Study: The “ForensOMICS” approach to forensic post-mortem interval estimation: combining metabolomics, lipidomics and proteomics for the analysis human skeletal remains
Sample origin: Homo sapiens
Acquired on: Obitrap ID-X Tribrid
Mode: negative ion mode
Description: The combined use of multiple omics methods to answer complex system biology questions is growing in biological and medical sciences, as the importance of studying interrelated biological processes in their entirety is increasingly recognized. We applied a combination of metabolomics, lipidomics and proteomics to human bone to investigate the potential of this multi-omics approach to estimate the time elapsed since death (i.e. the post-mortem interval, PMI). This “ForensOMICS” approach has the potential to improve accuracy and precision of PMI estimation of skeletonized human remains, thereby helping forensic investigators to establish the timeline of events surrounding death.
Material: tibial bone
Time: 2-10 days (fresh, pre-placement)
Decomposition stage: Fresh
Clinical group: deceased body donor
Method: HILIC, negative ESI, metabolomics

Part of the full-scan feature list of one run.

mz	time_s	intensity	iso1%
901.674	538	4.8e4	-
1051.603	538	4.6e4	68
1185.573	538	4.2e4	-
1119.592	538	4.0e4	-
1039.639	538	3.8e4	90
1010.631	538	3.7e4	-
1005.600	538	3.6e4	-
666.558	538	3.5e4	-
874.662	539	1.3e5	-
909.638	539	1.2e5	62
797.603	539	6.9e4	65
931.615	539	5.7e4	73
977.600	539	5.3e4	52
941.631	539	4.9e4	-
1045.705	539	4.3e4	-
858.596	539	3.6e4	-
844.631	539	3.5e4	-
697.408	539	3.4e4	-
520.391	539	3.2e4	-
706.597	539	2.9e4	-
942.645	540	6.6e4	-
747.611	540	4.7e4	-
638.570	540	3.1e4	-
761.570	540	9.6e4	63
973.662	540	6.7e4	-
980.746	540	5.8e4	-
751.607	540	4.0e4	-
404.289	540	3.8e4	-
1059.767	540	3.4e4	-
960.714	540	3.3e4	-
1125.608	540	3.3e4	-
375.256	540	3.3e4	-
986.619	540	2.9e4	-
1117.586	540	2.9e4	-
979.593	541	3.0e4	-
1044.697	541	4.2e4	-
601.376	541	3.0e4	-
645.382	541	2.9e4	-
870.665	542	8.0e4	59
1166.774	542	7.6e4	82
833.615	542	6.6e4	58
883.621	542	7.2e4	45
842.640	542	7.2e4	-
945.638	542	6.3e4	78
1103.606	542	5.4e4	50
726.475	542	3.6e4	-
650.571	543	1.4e5	55
769.620	543	9.3e4	43
775.485	543	8.0e4	-
905.666	543	5.1e4	-
961.769	543	5.0e4	-
625.260	543	3.8e4	-
921.594	543	3.3e4	-
817.654	544	1.4e5	65
859.627	544	1.3e5	56
1031.774	544	8.8e4	-
1097.588	544	8.5e4	62
894.671	544	7.4e4	-
957.601	544	6.7e4	49
727.626	544	5.2e4	-
1165.575	544	4.4e4	75
494.150	544	3.7e4	-
1025.591	544	3.4e4	-
927.611	544	3.4e4	-
892.614	544	3.3e4	-
1019.571	544	3.3e4	-
1123.912	544	3.3e4	-
824.917	545	4.3e4	-
838.477	545	3.8e4	-
907.682	545	3.4e4	90
893.669	545	1.3e5	-
726.623	545	1.2e5	-
933.696	545	3.5e4	-
612.388	545	3.4e4	-
791.406	545	3.2e4	-
625.448	545	3.2e4	-
629.489	546	1.4e5	43
685.422	546	1.3e5	-
700.607	546	9.7e4	43
837.610	546	8.6e4	-
959.714	546	7.2e4	-
914.604	546	4.2e4	-
1060.828	546	3.1e4	-
863.658	547	4.7e4	-
853.638	547	6.3e4	50
979.689	547	4.0e4	-
915.698	547	3.8e4	-
661.399	547	3.3e4	-
611.381	547	3.2e4	-
489.342	547	3.0e4	-
1011.757	548	8.7e4	-
529.460	548	7.6e4	49
832.450	548	5.7e4	-
1057.755	548	3.6e4	-
1087.724	548	6.0e4	76
1028.780	548	4.5e4	-
1081.709	548	4.5e4	-
1101.872	548	4.3e4	69
495.361	548	3.7e4	-
906.709	548	3.7e4	-
1097.699	548	3.1e4	-
904.694	548	3.1e4	-
793.608	548	2.9e4	-
1083.726	549	4.0e4	-
692.617	549	1.2e5	54
693.537	549	1.1e5	-
895.683	549	1.1e5	-
1005.757	549	1.1e5	88
840.563	549	9.6e4	66
955.648	549	7.9e4	-
881.664	549	7.6e4	41
823.540	549	7.4e4	-
644.379	549	7.2e4	-
708.544	549	7.2e4	-
1032.778	549	7.0e4	-
1022.742	549	6.9e4	-
1047.755	549	6.8e4	-
833.451	549	5.4e4	57
960.716	549	5.3e4	-
767.577	549	4.7e4	-
895.580	549	4.3e4	-
935.673	549	4.2e4	-
921.595	549	4.2e4	-
1123.712	549	4.1e4	-
758.463	549	3.7e4	-
700.444	549	3.4e4	-
974.665	549	3.3e4	-
864.661	549	3.1e4	-
981.718	550	1.5e5	72
1041.755	550	1.4e5	-
841.638	550	1.1e5	-
1040.743	550	6.6e4	-
759.613	550	6.0e4	62
1020.782	550	5.4e4	-
1103.711	550	4.9e4	76
690.390	550	3.2e4	-
1034.759	550	3.3e4	-
909.695	550	3.2e4	-
1037.737	551	6.7e4	-
827.617	551	3.0e4	-
716.594	551	2.9e4	-
830.536	551	2.9e4	-
1023.746	552	1.4e5	76
844.637	552	1.2e5	54
956.720	552	9.8e4	-
922.657	552	9.7e4	67
1042.760	552	8.2e4	-
1032.734	552	6.9e4	-
986.735	552	5.9e4	-
896.687	552	5.7e4	69
1043.730	552	5.2e4	-
1059.827	552	5.0e4	-
626.570	552	4.8e4	-
520.391	552	3.8e4	-
918.665	552	3.7e4	-
735.545	552	3.3e4	-
777.589	552	3.3e4	-
491.316	552	3.2e4	-
406.305	552	3.1e4	-
377.243	552	3.1e4	-
696.613	552	1.2e5	46
596.560	552	3.9e4	-
990.643	552	3.2e4	-
491.324	552	3.0e4	-
979.698	553	7.0e4	62
1049.787	553	3.4e4	-
1036.735	553	1.3e5	-
1072.710	553	4.2e4	-
917.661	553	3.7e4	-
648.592	554	5.0e4	-
1063.751	554	4.7e4	-
1086.748	554	3.1e4	-
818.625	555	1.3e5	64
893.669	555	1.1e5	-
1039.741	555	9.6e4	-
1129.729	555	4.8e4	65
1033.787	555	4.2e4	-
964.629	555	3.5e4	-
727.387	555	3.4e4	-
681.613	555	3.4e4	-
928.688	556	1.3e5	-
612.547	556	4.5e4	-
703.597	556	4.4e4	-
877.552	556	4.1e4	-
915.697	556	3.8e4	-
464.877	556	3.0e4	-
1113.736	556	6.0e4	-
1033.711	556	5.5e4	72
1065.721	556	3.5e4	68
969.645	556	3.4e4	-
883.598	556	3.0e4	-
1092.742	556	3.0e4	-
1059.728	557	7.0e4	-
1087.720	557	4.7e4	70
1107.725	557	4.2e4	-
677.581	558	6.2e4	-
1050.788	558	2.9e4	-
752.547	559	1.4e5	-
1114.739	559	5.2e4	-
1060.730	559	5.0e4	-
592.563	559	4.9e4	-
640.623	559	4.9e4	-
1057.710	559	4.4e4	-
700.606	559	3.8e4	-
645.598	559	3.4e4	-
726.521	559	4.2e4	-
394.890	559	3.2e4	-
826.578	560	3.7e4	78
820.559	560	3.4e4	-
1044.735	560	3.4e4	-
670.597	560	1.0e5	39
730.616	560	5.9e4	-
784.610	560	5.1e4	-
1170.761	560	4.5e4	-
644.594	561	7.2e4	-
1044.619	561	5.0e4	-
794.548	561	3.3e4	-
778.563	562	1.4e5	63
975.629	562	1.3e5	66
1049.633	562	9.6e4	42
703.597	562	9.0e4	33
835.646	562	8.5e4	54
903.631	562	5.7e4	67
943.677	562	5.4e4	72
1111.604	562	4.5e4	73
969.694	562	3.5e4	-
763.458	562	3.3e4	-
971.620	562	3.2e4	-
650.367	562	3.0e4	-
798.425	562	2.9e4	-
1043.616	563	7.2e4	-
785.647	563	6.7e4	57
1004.780	563	5.4e4	-
618.578	563	4.7e4	43
482.331	563	4.7e4	-
1117.620	563	3.8e4	-
716.618	563	3.7e4	-
1034.730	563	3.6e4	-
862.661	563	3.5e4	-
1039.606	563	3.2e4	-
483.326	565	5.8e4	-
648.369	565	6.4e4	53
868.645	565	6.2e4	88
981.710	565	5.9e4	-
684.338	565	4.0e4	-
762.455	565	4.0e4	-
882.669	565	3.5e4	-
811.627	565	3.2e4	-
757.620	565	3.0e4	-
481.329	566	1.5e5	-
520.908	566	9.8e4	-
754.548	566	9.8e4	-
588.895	566	6.1e4	-
1020.775	566	5.5e4	-
673.392	566	4.1e4	-
970.697	566	4.1e4	-
706.819	566	3.3e4	-
709.361	566	3.2e4	-
1067.734	566	3.1e4	-
438.872	566	3.0e4	-
489.342	566	2.9e4	-
436.875	567	8.6e4	-
439.282	567	4.1e4	-
578.866	567	4.0e4	-
875.685	567	3.9e4	-
524.038	567	3.8e4	-
650.866	567	7.9e4	-
424.909	567	5.2e4	-
498.846	567	3.6e4	-
566.833	567	3.4e4	-
582.878	568	1.4e5	-
867.642	568	9.7e4	-
504.863	568	8.2e4	-
638.831	568	4.5e4	-
830.669	568	4.1e4	-
780.823	568	3.9e4	-
878.554	568	3.8e4	-
628.871	568	3.7e4	-
1032.734	568	3.3e4	-
377.243	568	3.0e4	-
644.849	568	9.8e4	-
442.892	568	6.4e4	-
572.849	568	5.6e4	-
696.612	568	4.4e4	63
1012.767	568	3.3e4	-
375.256	568	3.0e4	-
368.888	569	1.1e5	-
713.413	569	8.6e4	-
368.245	569	7.1e4	-
1075.759	569	4.4e4	-
718.853	569	3.9e4	-
919.597	569	3.9e4	-
1101.775	569	3.8e4	-
560.884	569	3.8e4	-
963.749	569	3.7e4	-
606.322	569	3.3e4	-
1025.761	570	1.5e5	-
1043.771	570	8.9e4	74
755.544	570	8.3e4	-
667.605	570	5.9e4	-
379.920	570	3.4e4	-
374.905	571	6.4e4	-
740.638	571	6.3e4	-
723.612	571	4.0e4	60
778.615	571	6.3e4	-
1011.709	571	2.9e4	-
1008.710	572	1.1e5	49
874.696	572	8.9e4	50
630.557	572	6.2e4	38
727.618	572	5.5e4	64
1148.696	572	4.5e4	82
920.677	572	1.3e5	-
965.764	572	1.1e5	78
1154.711	572	7.3e4	67
712.836	572	5.6e4	-
370.885	572	4.1e4	-
1076.693	572	3.6e4	-
1102.778	572	3.3e4	-
1026.766	573	1.1e5	-
832.643	573	5.1e4	-
824.610	573	4.0e4	-
640.837	573	3.5e4	-
445.258	573	1.4e5	29
796.594	573	1.1e5	68
759.522	573	1.0e5	-
747.594	573	7.1e4	-
910.656	573	5.6e4	73
662.607	573	5.4e4	54
510.879	573	5.3e4	-
634.820	573	5.1e4	-
714.415	573	4.9e4	-
749.629	573	4.8e4	50
1045.784	573	4.6e4	-
709.614	573	4.5e4	-
674.583	573	3.9e4	-
531.371	573	3.9e4	-
489.285	573	3.4e4	-
637.322	573	3.2e4	-
693.620	574	9.4e4	-
627.558	574	3.2e4	-
447.907	574	2.9e4	-
792.577	575	5.7e4	55
1010.775	575	4.0e4	-
825.643	575	3.7e4	-
430.858	575	3.7e4	-
739.535	575	3.6e4	-
717.613	575	3.4e4	-
377.299	575	3.2e4	-
632.593	575	3.1e4	-
1003.774	575	9.8e4	-
746.590	575	9.1e4	-
708.612	575	8.2e4	-
847.686	575	7.5e4	55
984.752	575	6.4e4	-
986.751	575	3.8e4	-
920.596	575	3.5e4	-
576.861	576	1.3e5	-
636.591	576	4.7e4	-
633.341	576	2.9e4	-
682.595	576	1.0e5	46
714.623	577	4.7e4	58
1063.759	577	4.4e4	76
704.618	578	9.1e4	45
720.572	579	8.3e4	46
1022.792	579	4.3e4	-
1065.657	579	3.9e4	-
1063.649	579	1.5e5	-
985.633	579	8.8e4	-
730.525	579	5.6e4	-
1194.610	579	3.0e4	-
793.653	580	1.1e5	53
974.667	580	5.1e4	55
944.660	580	4.3e4	-
943.649	580	4.3e4	-
1041.653	580	3.7e4	-
1007.618	580	3.0e4	68
1053.621	581	3.7e4	-
839.659	581	3.1e4	-
1064.652	581	1.1e5	-
918.650	581	1.1e5	50
872.679	581	9.8e4	62
973.665	581	9.1e4	-
876.677	581	8.1e4	-
1047.765	581	7.6e4	52
986.635	581	6.5e4	55
911.653	581	6.3e4	66
1131.636	581	6.1e4	63
852.609	581	5.5e4	-
930.613	581	5.4e4	-
866.857	581	4.5e4	59
717.614	581	3.3e4	-
494.150	581	3.3e4	-
583.213	581	3.1e4	-
1125.619	582	1.0e5	53
1193.606	582	6.6e4	-
771.636	582	8.6e4	-
1006.738	582	4.1e4	-
535.384	582	3.1e4	-
839.616	582	3.0e4	-
939.719	584	6.2e4	69
